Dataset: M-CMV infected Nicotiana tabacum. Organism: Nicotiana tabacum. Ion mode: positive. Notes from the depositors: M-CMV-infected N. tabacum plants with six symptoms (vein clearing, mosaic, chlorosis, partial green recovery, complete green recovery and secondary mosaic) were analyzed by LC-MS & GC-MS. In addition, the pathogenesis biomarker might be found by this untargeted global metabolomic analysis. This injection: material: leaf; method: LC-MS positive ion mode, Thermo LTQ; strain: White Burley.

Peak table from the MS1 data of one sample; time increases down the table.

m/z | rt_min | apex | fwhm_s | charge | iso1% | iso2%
376.5 | 5.11 | 3.0e4 | 3 | - | - | -
567.4 | 5.11 | 3.0e4 | 4 | - | - | -
621.2 | 5.11 | 2.3e4 | 3 | - | - | -
875.8 | 5.11 | 2.2e4 | 5 | - | - | -
890.9 | 5.11 | 2.1e4 | 3 | - | - | -
779.8 | 5.11 | 1.9e4 | 4 | - | - | -
554.7 | 5.11 | 1.8e4 | 4 | - | - | -
949.9 | 5.11 | 1.8e4 | 14 | - | - | -
935.7 | 5.11 | 1.7e4 | 9 | - | - | -
212.2 | 5.11 | 1.7e4 | 12 | - | - | -
221.2 | 5.11 | 1.7e4 | 5 | - | - | -
874.9 | 5.11 | 1.7e4 | 3 | - | - | -
710.0 | 5.11 | 8.9e4 | 2 | 1 | 32 | -
609.5 | 5.11 | 4.5e4 | 1 | 1 | 55 | -
674.8 | 5.11 | 2.8e4 | 3 | - | - | -
893.7 | 5.11 | 2.2e4 | 5 | - | - | -
623.2 | 5.11 | 2.2e4 | 5 | - | - | -
770.6 | 5.11 | 1.6e4 | 6 | - | - | -
818.6 | 5.11 | 1.6e4 | 5 | - | - | -
312.5 | 5.12 | 4.9e4 | 1 | - | - | -
315.2 | 5.12 | 4.4e4 | 2 | - | - | -
615.4 | 5.12 | 3.1e4 | 10 | 1 | 41 | -
667.3 | 5.12 | 2.8e4 | 3 | - | - | -
701.4 | 5.12 | 2.7e4 | 2 | - | - | -
254.3 | 5.12 | 2.6e4 | 4 | - | - | -
904.7 | 5.12 | 2.4e4 | 4 | - | - | -
278.5 | 5.12 | 2.4e4 | 4 | - | - | -
649.4 | 5.12 | 2.3e4 | 5 | - | - | -
905.6 | 5.12 | 2.3e4 | 4 | - | - | -
791.7 | 5.12 | 2.2e4 | 7 | - | - | -
902.8 | 5.12 | 2.0e4 | 5 | - | - | -
681.7 | 5.12 | 1.8e4 | 6 | - | - | -
522.4 | 5.12 | 1.7e4 | 6 | - | - | -
972.8 | 5.12 | 1.6e4 | 7 | 1 | 84 | -
745.5 | 5.13 | 7.0e4 | 2 | 1 | 57 | -
850.6 | 5.13 | 4.7e4 | 4 | - | - | -
940.5 | 5.13 | 3.3e4 | 3 | - | - | -
936.9 | 5.13 | 3.0e4 | 1 | - | - | -
744.6 | 5.13 | 2.9e4 | 2 | - | - | -
980.8 | 5.13 | 2.8e4 | 2 | 1 | 87 | -
